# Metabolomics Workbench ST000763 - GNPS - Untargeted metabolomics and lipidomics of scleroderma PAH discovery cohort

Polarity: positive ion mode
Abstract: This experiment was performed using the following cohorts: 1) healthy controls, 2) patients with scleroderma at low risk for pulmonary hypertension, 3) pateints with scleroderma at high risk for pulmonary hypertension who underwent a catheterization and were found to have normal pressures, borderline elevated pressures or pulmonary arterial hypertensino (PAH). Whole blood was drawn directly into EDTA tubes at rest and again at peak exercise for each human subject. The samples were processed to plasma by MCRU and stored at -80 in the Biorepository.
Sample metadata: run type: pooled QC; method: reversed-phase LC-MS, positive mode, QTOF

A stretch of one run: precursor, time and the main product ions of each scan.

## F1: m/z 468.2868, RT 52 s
Product m/z;Height
468.289;100
100.113;25
451.166;22
395.111;8
184.073;8
331.136;4
83.088;4
377.091;3
239.148;2
133.065;2
450.293;2
387.319;1
331.120;1
175.017;1
165.038;1
415.342;1
55.056;1
133.078;1
451.355;1
427.145;1

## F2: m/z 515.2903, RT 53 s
Product m/z;Height
100.113;100
416.214;79
119.087;36
101.117;28
415.212;25
120.089;15
473.153;9
135.082;9
83.087;7
136.084;6
281.137;5
282.142;5
409.179;5
55.058;4
59.063;4
398.213;3
513.693;3

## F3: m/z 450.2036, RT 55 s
Product m/z;Height
433.168;100
432.883;49
119.086;37
394.090;26
320.920;23
450.205;16
433.221;14
405.162;13
293.039;11
393.080;9
338.033;8
210.950;7
349.097;7
135.079;5
98.985;5
338.015;5
322.916;4
208.957;4
100.109;3
155.076;3
405.141;2
212.946;2
337.018;2
57.077;1
337.036;1

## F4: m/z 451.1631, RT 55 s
Product m/z;Height
451.163;100
395.102;35
331.130;25
377.094;16
387.191;12
434.184;11
175.016;10
321.030;7
275.070;7
433.150;4
165.035;4
433.160;4
227.050;3
339.035;3
313.123;3
120.087;2
317.102;2
119.085;2
433.900;2
117.015;2
241.065;1
231.066;1
165.025;1
433.169;1

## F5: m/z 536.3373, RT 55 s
Product m/z;Height
536.337;100
519.228;18
451.166;14
100.114;14
437.234;8
399.186;7
483.371;7
501.394;6
449.154;5
405.304;4
501.376;4
393.088;4
133.063;3
223.166;3
119.085;3
449.139;3
337.026;3
140.119;2
476.154;2
437.375;2
279.120;2
83.089;2
501.414;2
231.153;2
404.365;2
55.056;1
281.051;1
454.163;1
132.140;1
95.092;1
135.077;1

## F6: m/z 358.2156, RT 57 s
Product m/z;Height
358.215;100
341.098;88
256.970;28
313.142;11
58.070;8
265.057;8
91.055;4
285.122;4
229.047;3
247.053;2
129.069;2
100.112;2
152.057;2
298.169;2
256.948;2
183.086;1
165.074;1
149.020;1
130.076;1
341.260;1

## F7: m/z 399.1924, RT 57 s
Product m/z;Height
343.131;100
399.194;92
119.088;29
338.966;23
287.063;15
299.166;9
256.968;9
227.050;9
175.025;9
83.051;6
339.046;5
100.114;5
283.122;5
283.101;4
147.075;4
111.045;3
313.138;3
135.085;3
120.088;2
117.070;2
129.070;2
55.059;2
85.032;1
265.150;1
107.092;1

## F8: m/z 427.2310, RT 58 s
Product m/z;Height
427.230;100
119.087;20
59.064;17
410.316;10
100.110;8
381.152;3
88.115;3
118.921;2
101.116;2

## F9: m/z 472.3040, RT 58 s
Product m/z;Height
88.078;100
88.115;46
119.087;38
427.212;29
133.064;29
251.123;23
251.135;16
321.164;14
74.098;10
427.230;10
369.229;9
100.111;9
70.067;7
153.091;6
133.084;4
377.300;3
279.119;3

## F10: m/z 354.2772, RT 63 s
Product m/z;Height
88.114;100
354.277;35
267.172;12
88.077;12
98.985;9
211.109;6
155.046;4

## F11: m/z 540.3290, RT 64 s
Product m/z;Height
540.323;100
274.275;26
481.238;17
441.221;9
100.114;7
522.903;5
119.083;3
481.203;2
104.111;2
523.388;2
505.404;2
477.396;2
453.179;2
239.152;1
335.261;1
208.950;1
98.983;1
146.984;1

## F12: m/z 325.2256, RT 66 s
Product m/z;Height
325.225;100
59.063;92
265.146;10
208.174;7
282.117;5
149.025;4
180.175;4
180.092;3
155.045;2
98.980;1
213.072;1
206.094;1
280.163;1

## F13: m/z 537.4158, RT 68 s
Product m/z;Height
520.244;100
450.153;66
449.153;35
501.384;30
394.090;27
338.029;17
394.101;16
105.076;15
520.189;14
399.312;13
224.171;12
389.334;12
502.371;9
280.128;7
271.118;7
120.054;7
377.270;6
280.115;5
157.051;5
130.060;5
519.411;5
502.391;5
477.238;5
282.053;4
201.171;3
123.082;2
123.095;2

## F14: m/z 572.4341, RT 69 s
Product m/z;Height
306.242;100
219.175;98
184.073;80
572.443;60
555.415;12
417.218;9
555.269;6
119.086;6
462.203;6
212.236;5
100.111;5
239.161;4
306.143;4
305.131;4
125.003;4
449.150;3
391.362;3
203.145;3
537.409;2
460.223;2
395.176;2
387.214;2
158.108;2
86.097;2
267.173;2
221.115;2
88.081;2
179.139;1
177.112;1
519.420;1
113.099;1

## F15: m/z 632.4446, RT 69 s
Product m/z;Height
366.276;100
100.113;26
267.172;15
399.174;4
533.248;4
211.110;4
632.446;3
265.103;3
572.321;3
119.049;3
119.083;3
155.047;2
614.186;2
570.157;2
98.985;2
354.244;2
533.266;2
477.207;1
469.226;1
461.275;1
381.161;1

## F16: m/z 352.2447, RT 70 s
Product m/z;Height
74.099;100
335.282;80
279.098;23
89.063;21
195.121;18
195.132;17
133.087;16
127.085;16
334.282;7
278.089;7
274.946;7
268.148;7
265.179;7
84.083;6
335.236;6
185.152;6
177.105;5
310.182;5
149.028;5
133.065;5
59.058;5
107.067;4
183.116;4
100.108;4
155.085;4
294.193;3
268.129;3
119.093;3
251.136;3
204.029;3
196.141;3
102.090;2
251.073;2
223.106;2
222.123;2
165.064;1

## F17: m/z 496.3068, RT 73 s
Product m/z;Height
496.308;100
100.113;54
397.202;22
263.127;5
83.087;4
119.087;3
184.073;2
478.319;1
55.058;1
185.077;1
135.080;1
133.065;1
479.194;1

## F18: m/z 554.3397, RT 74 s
Product m/z;Height
413.268;100
455.240;49
100.113;38
519.402;27
542.323;22
537.416;19
119.087;16
501.395;11
483.251;10
507.250;9
496.331;5
425.118;4
397.206;4
403.354;3
211.202;3
263.127;3
83.087;3
377.276;3
157.104;3
371.228;3
503.201;3
465.373;2
379.293;2
104.106;2
481.169;2
279.230;2
133.066;2
494.309;2
184.077;2
537.370;2
327.202;2
93.071;2
131.085;2
552.571;2

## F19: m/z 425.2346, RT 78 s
Product m/z;Height
365.191;100
133.065;82
291.163;69
291.153;17
105.074;14
151.086;12
145.096;8

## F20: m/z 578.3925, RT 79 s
Product m/z;Height
520.340;100
578.393;12
184.074;11
502.329;7
451.168;2
104.109;2
561.281;2

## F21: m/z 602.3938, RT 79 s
Product m/z;Height
544.340;100
184.073;10
602.390;8
526.326;6
104.108;3
540.240;2
542.326;2

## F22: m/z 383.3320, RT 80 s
Product m/z;Height
383.333;100
231.092;15
133.065;15
249.111;14
296.217;12
233.114;10
325.295;8
119.089;7
239.139;6
365.299;4
187.105;4
301.133;4
127.086;4
100.115;4
105.069;3
130.937;3
249.149;2
231.110;2
95.089;2
282.138;1
171.111;1

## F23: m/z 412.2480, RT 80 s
Product m/z;Height
412.253;100
100.113;98
359.292;21
395.325;21
377.291;13
83.084;13
395.193;8
359.264;8
349.303;7
88.118;6
135.081;3
371.168;3
85.024;2

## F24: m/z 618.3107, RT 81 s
Product m/z;Height
618.304;100
558.287;18
319.195;9
502.264;7
559.165;5
455.187;5
104.107;3
487.160;3
443.186;3
559.180;2
162.947;2
451.170;2
236.983;2
499.229;1
519.246;1
282.043;1
558.159;1
499.208;1
455.163;1
100.115;1
536.284;1
218.972;1
603.149;1

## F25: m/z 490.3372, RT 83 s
Product m/z;Height
88.114;100
88.077;62
59.063;10
329.156;4
473.262;3
431.175;3
431.201;3
70.065;2
473.352;1
217.035;1
60.069;1
100.113;1

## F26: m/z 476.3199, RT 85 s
Product m/z;Height
431.175;100
476.318;76
74.099;46
435.122;7
415.252;5
100.112;5
279.125;4
431.147;4
243.016;3
252.056;2
364.178;1

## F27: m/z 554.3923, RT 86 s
Product m/z;Height
496.339;100
184.073;40
554.389;13
478.325;4
413.275;3
519.403;1
494.782;1
537.417;1
455.233;1

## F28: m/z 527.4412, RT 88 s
Product m/z;Height
527.440;100
59.063;38
510.314;24
184.074;16
425.208;9
219.174;8
104.104;7
484.239;7
211.128;5
467.171;5
100.116;4
341.173;4
101.119;3

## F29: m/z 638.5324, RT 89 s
Product m/z;Height
638.530;100
100.112;18
578.386;8
534.282;8
496.338;4
184.074;4
300.295;3
560.369;3
539.426;3
478.263;3
518.318;2
236.133;2
425.225;1
521.427;1
83.084;1
425.200;1
578.346;1
236.150;1
104.107;1
300.278;1
293.239;1
59.063;1
580.364;1
578.326;1
534.312;1
419.182;1

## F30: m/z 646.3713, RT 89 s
Product m/z;Height
646.371;100
547.268;12
119.086;4
100.113;4
460.284;3
413.193;3
461.283;3
279.122;2
547.363;1
459.283;1
133.087;1
546.356;1
133.065;1
178.115;1
184.076;1
83.089;1
427.175;1

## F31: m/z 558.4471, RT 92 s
Product m/z;Height
558.449;100
373.233;20
372.230;14
523.430;12
541.426;10
371.222;4
133.087;4
505.416;4
89.061;3
417.301;3
519.319;2
134.089;2
487.418;2
177.110;2
527.304;2
500.352;2
104.110;1
458.791;1
281.247;1
541.379;1
459.248;1
327.196;1
317.273;1
221.140;1
349.271;1
518.324;1
556.658;1
528.324;1
498.314;1
541.478;1
264.235;1
347.300;1
90.063;1
469.399;1
499.367;1
135.092;1

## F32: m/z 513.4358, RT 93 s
Product m/z;Height
328.205;100
327.201;77
133.086;37
496.390;33
89.062;22
177.111;13
134.089;11
178.117;7
283.174;5
90.066;5
284.178;5
239.154;4
221.143;4
453.162;4
409.151;3
409.178;3
222.146;2

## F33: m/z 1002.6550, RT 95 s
Product m/z;Height
1002.656;100
991.675;17
496.341;7
518.319;5
534.295;2
754.990;1
459.243;1
478.332;1
616.176;1
999.460;1
510.355;1
497.348;1
910.548;1
568.334;1
104.106;1
184.074;1

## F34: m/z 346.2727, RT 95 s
Product m/z;Height
346.276;100
329.006;76
98.985;35
252.998;22
174.992;20
250.998;11
176.990;10
329.085;8
302.030;7
329.251;7
214.054;6
256.027;4
328.013;3
172.987;3
161.134;2
127.024;2
198.011;2
196.035;2
100.111;2
133.102;2
226.071;2
242.009;2
131.080;2
119.082;2
95.089;2
138.979;2
259.162;2
269.115;2
329.194;2
117.069;1
226.009;1
115.131;1
212.037;1
67.054;1
194.024;1
329.054;1

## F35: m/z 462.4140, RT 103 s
Product m/z;Height
462.418;100
100.113;27
342.206;4
83.087;4
445.221;4
281.178;4
282.183;3
445.174;3
445.116;3
429.085;3
445.191;3
427.324;2
417.203;2
379.162;2
341.027;2
434.171;2
223.058;2
389.140;1
342.237;1
282.152;1
406.139;1
402.203;1
341.203;1
55.056;1
363.309;1
417.231;1
403.139;1
401.214;1
343.184;1
139.039;1
102.125;1
363.324;1
195.124;1

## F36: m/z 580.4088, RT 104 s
Product m/z;Height
522.356;100
580.406;14
184.074;12
504.347;7
104.108;3

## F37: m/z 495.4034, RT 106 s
Product m/z;Height
495.398;100
441.381;28
441.365;22
477.392;19
335.255;17
477.413;17
435.162;16
478.221;14
460.330;14
183.044;13
459.378;10
431.379;10
333.282;9
319.251;8
227.140;7
477.370;7
184.072;6
393.391;6
317.243;6
163.114;4
135.120;4
478.315;3
477.325;3
245.230;2
228.997;2
201.167;2

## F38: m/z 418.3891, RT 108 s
Product m/z;Height
418.388;100
100.113;66
358.165;9
147.082;7
83.090;5
159.081;4
377.171;3
319.186;3
271.137;2
88.120;2
107.045;1
101.119;1
345.208;1
55.063;1

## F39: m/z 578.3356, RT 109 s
Product m/z;Height
435.167;100
229.001;27
491.227;26
88.112;24
457.192;18
183.041;10
518.270;8
379.104;8
561.289;5
449.158;5
393.088;4
561.277;3
479.202;3
341.268;3
88.077;3
184.077;2
165.027;2
117.012;2
119.084;1
104.106;1
151.113;1
479.227;1

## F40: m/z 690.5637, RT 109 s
Product m/z;Height
690.568;100
184.071;25
100.114;15
630.290;13
630.425;8
527.209;5
591.451;4
544.339;4
630.403;4
593.532;4
672.419;3
262.074;3
591.464;3
673.303;3
532.317;2
617.214;2
573.445;2
532.350;2
505.314;2
673.276;2
591.304;2
550.316;1
238.163;1
365.157;1
279.232;1
672.443;1
655.434;1
630.445;1
279.249;1
550.295;1
